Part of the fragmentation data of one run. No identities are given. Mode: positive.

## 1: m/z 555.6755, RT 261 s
(217.0392 248), (261.9958 254), (262.9605 307), (289.0747 442), (302.0717 225),
(304.0147 283), (304.9874 717), (321.0807 330), (373.1023 218), (389.9836 307),
(403.0535 258), (405.8322 261), (410.0119 250), (412.9283 262), (414.8353 243),
(438.9526 271), (456.0250 655), (458.9415 275), (495.0747 453), (513.0609 249),
(520.9547 396), (524.1482 220), (535.9940 999), (537.0128 520), (537.9956 240),
(539.0834 883), (539.2713 355), (546.5541 304)

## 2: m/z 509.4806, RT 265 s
(173.0870 32), (214.0035 37), (218.9960 26), (232.0312 24), (257.0055 688),
(258.0190 184), (259.0735 55), (273.0691 38), (274.0156 27), (275.0531 999),
(276.0589 167), (277.0606 107), (379.1285 23), (385.0847 28), (389.0451 29),
(390.1567 41), (391.0885 26), (408.0859 39), (409.0901 30), (447.1442 207),
(449.0771 53), (465.2191 38), (473.1476 43), (479.0541 142), (490.0854 25),
(491.1219 496), (492.0717 156), (493.1200 63)

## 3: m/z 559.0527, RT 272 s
(288.9746 140), (291.0480 190), (306.9951 792), (324.0173 183), (396.0294 199),
(407.0091 423), (407.9543 345), (409.0207 133), (441.0675 160), (451.9898 152),
(461.0406 145), (479.0007 172), (495.1290 227), (495.9590 264), (499.0668 143),
(504.9821 174), (513.2406 137), (514.0063 948), (515.0568 132), (522.0829 135),
(523.0389 505), (524.1396 202), (526.1703 182), (528.1306 135), (539.0505 260),
(540.0773 273), (541.0139 999), (542.0253 516)

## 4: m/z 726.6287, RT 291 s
(367.0805 25), (383.1189 23), (395.1608 30), (415.1561 54), (438.0318 27),
(454.1102 26), (461.0244 43), (472.0730 225), (473.0935 100), (474.1067 57),
(490.0493 33), (559.1086 22), (591.9144 20), (665.3622 28), (681.2414 34),
(683.2011 59), (684.2592 24), (689.0100 22), (694.2708 21), (707.1257 27),
(708.0588 36), (708.2985 27), (708.7405 23), (709.2982 999), (709.9956 35),
(710.3006 254)

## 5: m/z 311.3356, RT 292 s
(120.0373 188), (121.0620 21), (132.0547 108), (136.0479 57), (144.9845 30),
(145.9864 448), (146.9712 59), (148.1161 76), (162.0606 141), (163.2075 27),
(177.0185 999), (178.0010 84), (197.9837 79), (226.0123 216), (227.0791 31),
(239.0774 64), (252.0492 200), (253.0991 46), (254.0486 41), (254.8356 58),
(255.0654 195), (255.9266 41), (266.8367 27), (267.0954 45), (280.0010 375),
(281.0283 21), (282.8972 28), (293.0026 21)

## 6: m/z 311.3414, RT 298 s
(120.0238 234), (132.0322 81), (136.1142 102), (145.9971 535), (147.0282 30),
(148.0418 60), (162.0379 91), (177.0594 999), (177.9815 50), (197.9667 90),
(205.1235 46), (206.9281 27), (225.9902 177), (226.1161 35), (239.0722 118),
(252.0218 243), (253.0965 59), (254.0128 114), (254.9767 179), (255.1636 33),
(265.1028 31), (267.0402 94), (270.0917 29), (274.7480 29), (279.9993 418),
(281.0425 71), (291.0218 42), (293.1715 53)

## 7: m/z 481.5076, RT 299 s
(223.0770 110), (239.0309 223), (243.0445 203), (256.0378 117), (261.0787 976),
(262.0345 172), (281.0981 121), (292.0107 109), (293.0149 156), (307.0214 171),
(309.0027 178), (323.0315 165), (325.0400 117), (331.1606 111), (364.1107 113),
(380.1855 107), (381.1013 150), (382.1483 109), (419.1928 127), (435.0710 156),
(436.1612 132), (437.2777 126), (439.0826 137), (449.0783 179), (451.1480 141),
(463.0662 999), (464.1129 581), (465.0933 145)

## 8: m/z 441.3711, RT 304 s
(211.1700 63), (215.9948 339), (217.0824 73), (221.0770 74), (261.1414 55),
(265.0923 57), (277.1279 77), (301.1190 63), (307.1250 80), (309.1626 77),
(323.0729 92), (325.1262 91), (327.2031 222), (328.1764 79), (339.1194 120),
(341.1855 363), (342.1235 69), (345.0159 80), (359.0894 77), (369.1225 72),
(377.2308 105), (387.1327 222), (395.1880 72), (405.1943 282), (408.0734 999),
(409.0844 181), (423.1322 511), (424.1050 101)

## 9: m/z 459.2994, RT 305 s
(234.1134 102), (263.1764 112), (281.1292 162), (297.1268 109), (309.0909 119),
(323.1046 232), (325.1534 155), (327.2433 134), (341.1435 298), (342.3394 91),
(345.2332 108), (357.2219 134), (359.2207 321), (367.1782 113), (378.1633 100),
(387.1033 141), (388.0935 120), (398.1012 83), (405.1414 167), (413.0818 95),
(422.1098 141), (423.1872 539), (424.1439 170), (426.0343 101), (440.2709 378),
(441.1559 999), (442.1419 340), (443.1989 184)

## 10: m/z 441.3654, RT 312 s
(215.9922 491), (234.0792 144), (249.0148 111), (265.1105 76), (309.1592 69),
(323.1830 83), (325.1436 70), (327.1664 91), (338.0045 80), (339.1454 58),
(341.1153 234), (342.1294 59), (359.1815 62), (370.0412 64), (377.1403 107),
(378.2533 56), (387.0829 105), (395.1595 102), (396.1438 71), (405.1367 192),
(406.1597 83), (408.0472 999), (409.0654 270), (410.1128 75), (422.1918 277),
(423.1502 551), (424.1684 241), (425.1524 77)

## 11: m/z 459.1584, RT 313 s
(234.0756 117), (235.0918 87), (253.0577 107), (275.0824 87), (341.1605 106),
(345.1610 86), (351.1391 76), (358.1754 82), (359.1991 99), (377.1058 121),
(383.1247 77), (395.0583 107), (397.1572 191), (398.1364 100), (405.1322 89),
(413.0498 138), (415.1597 94), (421.1302 256), (422.1401 106), (423.1249 293),
(424.1303 87), (425.1210 150), (426.1821 79), (427.1142 220), (439.1442 999),
(440.1566 660), (441.1186 733), (442.0839 300)

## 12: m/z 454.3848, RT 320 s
(215.9923 224), (217.0308 31), (235.0242 29), (396.2067 30), (422.0719 999),
(423.0672 182), (424.0755 56), (435.1213 32), (436.1268 42), (437.0955 23),
(438.0448 36)

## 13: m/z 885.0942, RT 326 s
(341.2884 29), (422.0823 128), (432.2853 45), (435.0435 46), (436.1153 57),
(437.0848 38), (438.0978 31), (440.0353 82), (452.1130 77), (453.0916 69),
(454.1009 999), (465.1080 84), (466.0521 63), (466.2556 38), (467.1179 158),
(468.1013 99), (470.1494 79), (471.0871 27), (514.0882 28), (518.1172 41),
(564.0455 28), (585.0123 26), (722.4172 42), (740.4220 188), (832.2340 29),
(865.2434 80), (866.2285 45), (882.5098 54)

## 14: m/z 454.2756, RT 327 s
(216.0376 193), (230.9989 33), (234.1326 110), (262.9864 48), (275.0854 29),
(279.0304 32), (344.9400 33), (354.1067 37), (368.2017 36), (391.1642 70),
(394.1354 30), (395.0420 48), (396.1381 28), (408.0505 48), (409.1285 48),
(410.1282 38), (411.2073 36), (417.1891 49), (418.1611 65), (419.1372 63),
(422.0898 999), (423.1412 225), (424.0542 39), (435.0913 210), (435.3770 43),
(436.1561 245), (437.1004 231), (438.0688 57)

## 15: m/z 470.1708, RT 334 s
(215.9955 83), (234.1240 170), (235.0576 56), (257.1153 58), (279.0387 91),
(294.9889 69), (341.1172 59), (343.1514 51), (350.0667 247), (351.0333 82),
(377.0936 58), (382.0686 132), (396.1615 94), (405.1230 66), (410.1144 68),
(420.0697 188), (421.0767 56), (433.1798 108), (434.1533 52), (438.0548 999),
(439.0508 325), (440.0959 58), (441.1108 52), (449.9334 51), (450.2287 124),
(451.1072 394), (452.1083 494), (453.1191 178)

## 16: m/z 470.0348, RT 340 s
(231.0421 99), (234.1090 570), (235.1233 125), (279.0397 107), (299.1014 108),
(306.1381 155), (311.1199 78), (313.0890 139), (350.0177 182), (351.1192 152),
(382.0527 86), (383.1300 80), (389.1415 100), (405.1490 94), (407.1542 356),
(408.1089 140), (410.1433 179), (420.0215 78), (423.1058 105), (425.1930 99),
(433.1248 366), (434.1370 139), (438.0959 748), (439.0821 228), (450.1088 610),
(451.1172 999), (452.1211 706), (453.1408 165)

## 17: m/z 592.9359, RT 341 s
(234.0601 129), (289.9251 89), (308.0408 666), (309.0472 137), (324.9780 103),
(357.0733 98), (359.1068 143), (461.1471 86), (468.0386 80), (473.0337 77),
(513.1407 97), (515.1101 130), (545.0889 85), (549.1427 83), (550.2159 98),
(551.0843 99), (555.0539 107), (556.1736 124), (557.1414 198), (558.1261 232),
(559.1018 338), (561.0101 92), (562.1042 75), (573.1437 461), (574.1003 655),
(575.0522 641), (576.1414 305), (577.2068 999)

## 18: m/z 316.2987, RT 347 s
(105.0576 241), (106.0528 25), (155.0214 603), (156.0114 59), (193.9964 397),
(195.0391 50), (197.0233 46), (199.0270 32), (211.0288 20), (242.9705 25),
(244.0826 141), (245.0316 73), (257.9708 30), (259.1114 37), (270.0299 118),
(272.0576 84), (273.0244 346), (274.0183 62), (288.0345 164), (298.0119 999),
(298.9767 152)

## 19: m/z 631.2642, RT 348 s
(238.0443 239), (281.9444 275), (283.0466 94), (298.0089 306), (300.0502 999),
(300.9868 353), (315.9708 417), (317.0297 195), (317.7406 104), (334.0236 70),
(340.0685 74), (364.0614 107), (400.9909 75), (448.9593 94), (457.0879 324),
(458.0344 133), (459.0923 253), (460.1111 186), (474.9677 86), (499.1673 135),
(530.3463 102), (537.9907 77), (540.1415 120), (581.9768 109), (596.1180 79),
(613.0867 287), (614.0593 106), (614.2543 211)

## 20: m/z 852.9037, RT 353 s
(380.3141 38), (398.3163 286), (399.3569 56), (400.3141 20), (419.0832 28),
(454.1506 37), (560.3225 23), (561.3536 22), (706.3953 999), (707.3649 512),
(708.4271 155)

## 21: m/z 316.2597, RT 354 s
(105.0549 223), (155.0127 522), (155.9940 88), (166.0376 33), (174.1165 32),
(194.0082 452), (195.0377 37), (197.0323 32), (198.9588 51), (211.0751 64),
(213.9831 54), (230.0472 34), (244.0552 130), (244.9987 35), (251.9879 33),
(255.0581 42), (257.1285 62), (258.0468 75), (269.9905 62), (270.2018 35),
(271.0162 33), (272.0273 139), (272.9978 292), (273.9299 30), (288.0175 155),
(297.1135 57), (298.0151 999), (299.0204 133)

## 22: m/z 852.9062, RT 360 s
(339.1185 23), (357.1338 280), (358.1821 101), (380.2946 39), (398.3452 224),
(399.3705 52), (404.2001 31), (419.1285 492), (420.1201 258), (421.1566 74),
(422.0747 87), (436.1378 127), (438.2370 31), (454.1090 723), (455.0906 159),
(456.1306 42), (558.0325 42), (560.4786 39), (597.9886 29), (598.9607 115),
(599.9153 49), (619.2249 24), (706.4112 999), (707.3663 473), (708.4048 100),
(795.0872 34), (832.1029 41)

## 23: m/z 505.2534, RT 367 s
(196.0677 21), (224.0364 393), (225.0410 66), (252.0206 999), (253.0180 174),
(254.0041 128), (398.0846 55), (469.0959 21), (486.1252 36), (487.0153 56),
(489.2228 74)

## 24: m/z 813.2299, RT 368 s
(394.1245 26), (395.0788 31), (426.1348 24), (426.9341 25), (440.1760 62),
(441.0320 20), (454.0884 22), (455.2273 29), (541.1066 50), (542.1701 21),
(558.0506 38), (559.0193 82), (560.0013 999), (560.9928 281), (646.7338 23),
(699.1270 28), (776.1798 26), (777.1781 25), (793.1587 110), (794.3073 57),
(795.3071 61), (795.9515 24)

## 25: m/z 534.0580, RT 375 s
(251.0469 261), (256.0765 474), (301.1289 123), (305.1125 440), (313.0615 691),
(323.1064 329), (336.0697 362), (337.0619 210), (339.1082 909), (340.1236 180),
(354.0975 190), (357.1547 375), (376.0943 581), (401.0440 127), (418.1213 169),
(419.0854 312), (420.1600 447), (432.1708 368), (433.1567 119), (463.1063 134),
(471.2109 999), (472.1674 730), (489.1627 540), (490.1513 498), (515.1682 880),
(516.1208 650), (517.1042 192), (518.1332 133)

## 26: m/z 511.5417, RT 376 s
(151.0914 31), (173.0540 29), (196.0868 31), (197.2356 28), (227.1310 30),
(233.1143 116), (234.0599 188), (251.1768 103), (281.1022 47), (283.1304 99),
(284.0447 36), (299.0601 33), (301.0871 44), (317.0984 120), (361.0689 29),
(443.1254 42), (448.1287 34), (448.9948 30), (458.1827 42), (461.0933 48),
(466.0975 46), (475.1614 324), (476.1702 239), (477.1823 28), (492.1261 66),
(493.1900 999), (494.1794 518), (495.1440 99)

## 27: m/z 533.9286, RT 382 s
(256.0458 770), (298.0700 178), (305.0311 273), (313.0887 510), (323.1391 171),
(336.0508 190), (339.0935 282), (355.0331 240), (362.1712 171), (376.0787 272),
(418.1447 242), (419.1272 227), (420.1200 229), (430.1141 218), (432.1841 198),
(471.2426 329), (472.1776 999), (473.1360 375), (489.1122 377), (490.1156 377),
(491.1100 329), (497.1097 189), (498.0455 171), (502.1185 202), (514.1339 419),
(515.1584 734), (516.1188 934), (517.2147 422)

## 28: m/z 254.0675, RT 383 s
(131.9898 281), (136.1469 331), (136.9834 344), (139.0839 460), (165.0531 233),
(167.1160 199), (169.1777 331), (183.0530 401), (190.9904 280), (197.0519 122),
(198.9281 434), (206.1780 503), (207.1124 512), (207.8929 105), (209.0518 190),
(212.0844 345), (220.0835 92), (222.1469 341), (224.1650 711), (225.1161 999),
(225.9278 820), (234.0840 300), (235.0800 555), (236.1781 908), (237.1157 318),
(239.9593 365)

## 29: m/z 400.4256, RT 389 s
(146.0875 91), (158.0781 58), (186.1417 51), (194.0525 57), (200.0879 245),
(212.1695 43), (214.1149 615), (215.1124 90), (241.1493 55), (269.1046 52),
(286.1677 48), (291.1330 68), (298.1265 106), (308.1663 80), (309.1575 44),
(314.1152 250), (326.1234 276), (332.1217 711), (333.0785 95), (336.1838 69),
(337.1846 197), (338.0903 43), (354.2008 269), (355.1789 124), (364.1602 999),
(365.1679 214), (382.1570 719), (383.1619 150)

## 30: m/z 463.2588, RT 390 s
(232.9731 187), (235.0270 238), (237.0183 211), (241.0012 147), (267.0507 317),
(277.9635 243), (280.9338 330), (282.9611 162), (284.0370 196), (293.0634 533),
(308.0219 198), (311.0385 387), (328.9667 237), (343.0592 187), (369.0635 334),
(383.0844 149), (385.0110 272), (387.0525 178), (401.1110 198), (413.0837 426),
(419.1027 699), (420.1318 270), (428.9922 159), (430.1356 197), (431.0739 272),
(445.1281 999), (446.1956 683), (447.0977 315)

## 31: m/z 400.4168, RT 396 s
(158.0175 47), (172.1083 72), (186.1057 57), (194.0549 56), (200.0818 208),
(201.1324 44), (214.0683 515), (215.0182 56), (296.1282 53), (298.1064 154),
(308.0937 42), (314.1484 248), (315.1113 51), (326.1003 241), (332.1100 647),
(333.1063 69), (336.1091 82), (337.0317 142), (337.2343 92), (339.0875 58),
(354.2070 310), (355.1601 117), (364.1953 999), (365.1496 257), (381.0117 123),
(381.1756 43), (382.1417 966), (383.1541 211)

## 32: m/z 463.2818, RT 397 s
(147.0447 101), (234.0802 172), (267.0248 138), (278.9847 127), (281.1282 120),
(282.9871 148), (293.0387 272), (296.9896 106), (311.0038 142), (323.0844 96),
(364.0464 133), (365.0115 103), (412.0607 114), (413.1126 100), (418.0637 108),
(419.1096 645), (420.1661 123), (421.0005 108), (427.1954 113), (428.1948 213),
(429.9662 111), (431.0264 102), (432.2185 126), (434.1969 130), (444.1719 346),
(445.1619 971), (446.1438 999), (447.0862 133)

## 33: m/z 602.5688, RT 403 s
(217.0915 82), (302.1870 83), (368.1930 152), (369.2029 72), (371.1538 140),
(378.1260 92), (396.2126 99), (414.1797 168), (432.2071 815), (433.2257 219),
(470.2279 409), (471.2912 204), (472.2885 999), (473.2905 302), (482.2094 192),
(484.2890 66), (501.2376 104), (502.2251 199), (528.2112 77), (534.2036 180),
(546.1982 761), (547.2021 266), (566.2130 617), (567.2322 201), (568.1678 63),
(583.1902 81), (584.2119 471), (585.2236 191)

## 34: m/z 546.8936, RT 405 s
(263.0708 515), (285.1139 189), (287.1395 189), (305.1017 617), (306.0507 272),
(311.0458 284), (312.1370 245), (323.1915 185), (370.1605 172), (378.1996 222),
(388.0705 196), (389.1633 202), (427.1064 227), (428.0631 180), (433.1717 370),
(434.1448 240), (445.1058 999), (478.2354 186), (501.1369 261), (502.0422 236),
(509.1554 257), (510.0937 275), (511.0768 253), (516.0555 221), (527.0959 716),
(528.0660 703), (529.0844 860), (530.0913 343)

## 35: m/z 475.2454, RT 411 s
(141.1181 81), (145.0990 113), (149.0837 125), (155.0479 192), (158.0731 63),
(159.0794 209), (173.0133 107), (187.1479 128), (197.1225 485), (215.1046 786),
(216.0926 116), (229.1072 78), (233.1139 170), (247.1394 773), (248.1251 134),
(316.0403 76), (342.1055 71), (369.0476 247), (374.1798 94), (419.1748 62),
(425.1305 156), (429.1114 102), (443.1729 999), (444.2079 205), (455.1701 350),
(456.2385 174), (457.1246 237), (458.0804 143)

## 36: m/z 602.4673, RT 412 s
(300.1158 94), (368.2411 224), (378.1602 134), (396.1729 107), (414.1746 166),
(432.2481 999), (433.2963 298), (446.2690 82), (470.2662 388), (471.3181 256),
(472.2471 885), (473.3243 235), (482.2122 121), (483.2225 77), (501.1637 193),
(502.2177 238), (510.1380 68), (528.2500 99), (534.1786 169), (539.1794 112),
(541.2397 96), (546.1870 779), (547.1941 247), (566.2073 685), (567.2402 231),
(583.1265 93), (584.2400 712), (585.1981 264)

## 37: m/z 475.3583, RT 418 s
(149.0974 106), (161.0935 98), (173.1028 110), (176.9913 99), (197.1273 181),
(199.1011 114), (210.1318 150), (215.1053 389), (227.0406 464), (232.1297 225),
(233.1470 128), (247.0458 172), (248.1512 96), (265.1041 142), (283.0886 120),
(329.2130 140), (389.1648 101), (425.1973 216), (430.2074 98), (439.0893 150),
(440.1395 160), (443.1320 393), (444.1813 117), (455.1766 173), (456.2137 565),
(457.1086 714), (458.1270 999), (459.1308 250)

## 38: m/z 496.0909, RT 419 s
(171.1378 60), (199.1154 92), (201.1054 86), (210.0966 60), (217.1031 51),
(227.0848 288), (228.0569 64), (232.0803 179), (233.0305 37), (245.1113 492),
(246.0924 83), (250.0819 180), (257.0805 46), (261.0760 38), (394.1428 56),
(430.1220 45), (432.2106 58), (433.1847 39), (440.1425 41), (450.2104 42),
(458.1527 445), (459.1323 194), (460.1632 75), (461.2349 66), (476.1838 999),
(477.1619 400), (478.1630 784), (479.1711 237)

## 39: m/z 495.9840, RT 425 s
(150.0438 26), (165.0483 21), (196.0778 81), (199.1687 23), (227.0821 100),
(237.1773 25), (241.0814 25), (245.0891 54), (265.1289 58), (278.0696 26),
(283.0764 123), (301.1189 84), (328.1476 33), (432.1629 72), (434.2375 44),
(450.1898 30), (451.1895 48), (460.1814 377), (461.1583 99), (476.2104 85),
(477.1378 35), (478.1662 999), (479.1465 262)

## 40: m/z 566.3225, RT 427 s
(284.1154 54), (298.1390 32), (310.1109 33), (328.1060 190), (329.1405 73),
(340.1074 146), (341.1638 35), (342.1333 67), (352.1655 114), (353.1535 86),
(378.2019 53), (384.1864 33), (396.1815 999), (397.1890 297), (398.1494 30),
(454.3134 45), (466.2009 76), (480.2102 257), (481.1249 43), (492.1923 70),
(496.2067 37), (498.1649 303), (499.1909 97), (510.1684 295), (511.1870 94),
(522.2285 97), (548.2512 262), (549.2277 112)

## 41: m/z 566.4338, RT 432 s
(298.1029 45), (328.1119 242), (329.0844 52), (340.1573 250), (342.1105 61),
(352.1880 155), (353.2238 79), (378.1241 77), (379.1468 62), (380.1655 42),
(396.1512 999), (397.1757 306), (454.2543 47), (455.1728 45), (466.2375 82),
(480.1760 295), (481.1982 64), (482.2111 44), (492.1481 61), (493.1555 51),
(498.1738 280), (499.1734 129), (510.1920 404), (511.2376 119), (522.2673 115),
(523.2117 54), (548.2136 334), (549.2662 120)

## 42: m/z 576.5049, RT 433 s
(232.9684 53), (274.9361 35), (326.1240 41), (327.0797 49), (351.1878 33),
(371.1828 165), (373.1356 348), (380.0833 201), (468.9595 38), (479.9908 38),
(500.1919 38), (514.1288 33), (526.0057 74), (531.0266 42), (533.1133 42),
(542.0018 49), (544.1266 526), (545.0671 45), (557.1362 63), (558.1074 42),
(559.2797 56), (559.9926 999), (560.9987 306), (561.2133 65), (561.9763 405),
(563.0088 232), (563.7255 33), (564.1166 36)

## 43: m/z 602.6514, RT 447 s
(198.1177 67), (217.1411 60), (300.1444 73), (312.2213 63), (368.2094 237),
(369.2104 80), (378.1952 79), (396.1485 94), (407.0965 59), (414.1641 118),
(416.1990 78), (432.1870 538), (433.1437 174), (470.2443 371), (471.2425 165),
(472.2594 999), (473.2672 220), (482.2574 118), (483.1505 73), (501.2607 109),
(502.2847 71), (534.1172 87), (546.1882 611), (547.2057 272), (566.2427 915),
(567.1953 275), (584.2257 349), (585.2109 152)

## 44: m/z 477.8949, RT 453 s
(156.1062 45), (171.1190 59), (177.0439 28), (199.0853 159), (201.0860 61),
(210.0806 57), (216.0475 87), (217.0721 44), (227.0607 269), (228.1216 69),
(233.1079 52), (234.0685 430), (245.0898 389), (246.0777 41), (251.1530 144),
(265.1735 128), (283.1720 144), (338.0732 62), (345.1152 209), (346.1547 61),
(418.1256 31), (427.1654 126), (428.1102 49), (442.1515 292), (443.2247 90),
(459.1718 999), (460.1380 756), (461.1249 148)

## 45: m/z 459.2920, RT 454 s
(131.0888 148), (134.0610 68), (139.0947 115), (149.0450 426), (159.0516 91),
(173.1399 87), (177.0350 430), (187.1417 150), (197.0546 203), (214.1334 65),
(215.1195 345), (227.1170 71), (233.1086 740), (234.0887 239), (235.0824 100),
(247.0943 401), (248.2075 99), (265.1244 431), (266.1082 77), (345.0934 128),
(408.9092 89), (409.1722 277), (410.1769 87), (427.1489 859), (428.1406 276),
(441.1207 999), (442.1726 515), (443.1106 114)

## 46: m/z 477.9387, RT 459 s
(157.1225 39), (171.1193 58), (185.0764 42), (199.0963 95), (201.0896 76),
(216.0949 104), (217.1140 64), (227.0939 234), (233.1233 96), (234.0984 412),
(245.0893 258), (251.1030 122), (265.1445 117), (283.1755 127), (336.1492 42),
(338.0584 51), (345.1204 163), (376.2183 70), (416.2135 44), (427.1751 48),
(434.1862 45), (442.1727 291), (443.1682 85), (444.2140 140), (458.2564 49),
(459.1905 999), (460.1580 788), (461.1314 156)

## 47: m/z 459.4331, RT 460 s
(145.0700 114), (149.0632 202), (159.0294 90), (177.0421 253), (187.1361 134),
(197.0800 139), (199.0742 131), (215.1122 351), (227.0604 194), (233.1330 473),
(234.0776 638), (247.1438 238), (248.1328 99), (261.1172 163), (262.2401 101),
(265.1587 383), (266.1368 124), (345.0912 143), (409.1724 233), (413.1910 137),
(414.1728 342), (416.2242 120), (427.1460 854), (428.1602 235), (440.2222 114),
(441.1617 618), (442.1217 999), (443.1844 190)

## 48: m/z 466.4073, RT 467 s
(215.0372 26), (217.1544 29), (297.1237 31), (298.1173 102), (310.0820 587),
(311.1062 141), (324.0856 999), (325.0933 239), (326.0525 60), (330.0248 34),
(340.0445 37), (341.0417 27), (377.1062 33), (396.0935 34), (406.2551 62),
(415.1848 34), (416.1802 87), (420.1749 32), (430.1764 160), (431.2326 88),
(433.1737 48), (434.1764 70), (435.1645 32), (436.0036 27), (447.1821 172),
(448.1885 666), (449.1534 250), (452.1617 37)

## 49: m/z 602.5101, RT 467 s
(328.1570 238), (346.0837 178), (368.2282 413), (378.1508 200), (396.1906 191),
(414.2570 194), (432.2137 908), (433.1641 331), (470.2690 999), (471.1916 161),
(472.2481 781), (473.2559 219), (482.2245 214), (498.2258 501), (499.1913 241),
(502.1956 198), (516.1638 318), (518.1597 217), (534.1265 348), (546.1997 924),
(547.1274 285), (548.2148 150), (566.2090 836), (566.3647 183), (567.2501 402),
(583.1072 247), (584.1653 850), (585.1958 407)

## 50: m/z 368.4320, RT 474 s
(130.0544 64), (144.0688 147), (145.0709 22), (183.0306 27), (196.1054 24),
(198.0959 883), (199.0999 196), (200.1172 58), (238.1221 28), (300.1500 999),
(301.1120 246), (312.1190 713), (313.1245 155)

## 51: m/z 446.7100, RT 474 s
(159.0402 151), (179.0477 728), (191.0323 141), (201.1659 275), (205.0934 187),
(209.0343 112), (211.0080 355), (217.1031 192), (219.0760 120), (244.1783 111),
(351.2579 125), (367.2310 155), (379.1459 260), (380.1416 296), (395.1893 677),
(396.1870 180), (397.2087 359), (411.1951 509), (413.1562 343), (415.1940 457),
(416.2175 233), (427.1701 313), (428.2223 151), (429.1955 226), (431.1810 999),
(432.1608 290), (433.1662 726), (434.1738 158)

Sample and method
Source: Fungi
MS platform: amaZon X
Preparation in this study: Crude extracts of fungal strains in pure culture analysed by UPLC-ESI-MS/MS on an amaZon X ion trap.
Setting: root endosphere isolate
Material: crude extract of pure fungal culture
Method: UPLC-ESI-MS/MS, amaZon X
Study: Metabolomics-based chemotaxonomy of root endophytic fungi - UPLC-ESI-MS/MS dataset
